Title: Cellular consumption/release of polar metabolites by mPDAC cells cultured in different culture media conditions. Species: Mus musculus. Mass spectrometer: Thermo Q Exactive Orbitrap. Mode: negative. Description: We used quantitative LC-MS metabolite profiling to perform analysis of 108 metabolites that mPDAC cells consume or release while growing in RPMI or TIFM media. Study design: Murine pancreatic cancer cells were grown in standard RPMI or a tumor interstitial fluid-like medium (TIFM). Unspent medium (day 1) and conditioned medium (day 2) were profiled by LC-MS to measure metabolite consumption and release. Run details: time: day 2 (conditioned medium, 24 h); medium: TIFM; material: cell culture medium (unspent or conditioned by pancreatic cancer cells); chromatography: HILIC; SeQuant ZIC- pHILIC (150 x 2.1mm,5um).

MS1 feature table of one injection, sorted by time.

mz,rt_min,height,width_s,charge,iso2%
151.052,7.75,2.7e4,13,-,-
151.021,7.77,1.4e5,14,-,-
173.010,7.77,9.4e4,13,-,-
138.989,7.77,7.7e4,43,-,-
108.021,7.77,2.3e4,11,-,-
325.044,7.79,5.7e4,10,-,-
250.954,7.79,4.5e4,16,-,-
115.005,7.79,3.3e4,14,-,-
235.010,7.79,3.3e4,13,-,-
304.058,7.79,2.3e4,7,-,-
91.031,7.79,2.1e4,17,-,-
230.954,7.81,5.0e4,12,-,-
150.019,7.81,3.4e4,14,-,-
290.022,7.81,3.2e4,12,-,-
104.004,7.81,2.2e4,23,-,-
294.906,7.81,2.0e4,35,-,-
137.988,7.83,1.4e5,23,-,-
389.161,7.83,7.0e4,13,-,-
256.034,7.83,4.8e4,17,-,-
213.002,7.83,4.7e4,14,-,-
423.953,7.83,3.4e4,6,-,-
323.033,7.83,3.2e4,13,-,-
244.096,7.83,2.9e4,7,-,-
199.956,7.83,2.4e4,35,-,-
275.938,7.83,2.1e4,42,-,-
152.024,7.85,2.4e5,14,-,-
208.936,7.85,1.8e5,40,-,-
198.956,7.85,1.3e5,50,-,-
298.916,7.85,7.2e4,31,-,-
122.969,7.85,6.5e4,37,-,-
151.009,7.85,5.6e4,6,-,-
232.952,7.85,4.3e4,14,-,-
173.058,7.85,4.2e4,10,-,-
384.961,7.85,3.8e4,12,-,-
151.044,7.85,3.4e4,12,-,-
194.942,7.85,3.3e4,35,-,-
220.938,7.85,3.2e4,35,-,-
94.972,7.85,3.0e4,13,-,-
115.922,7.85,2.3e4,8,-,-
376.894,7.85,2.3e4,30,-,-
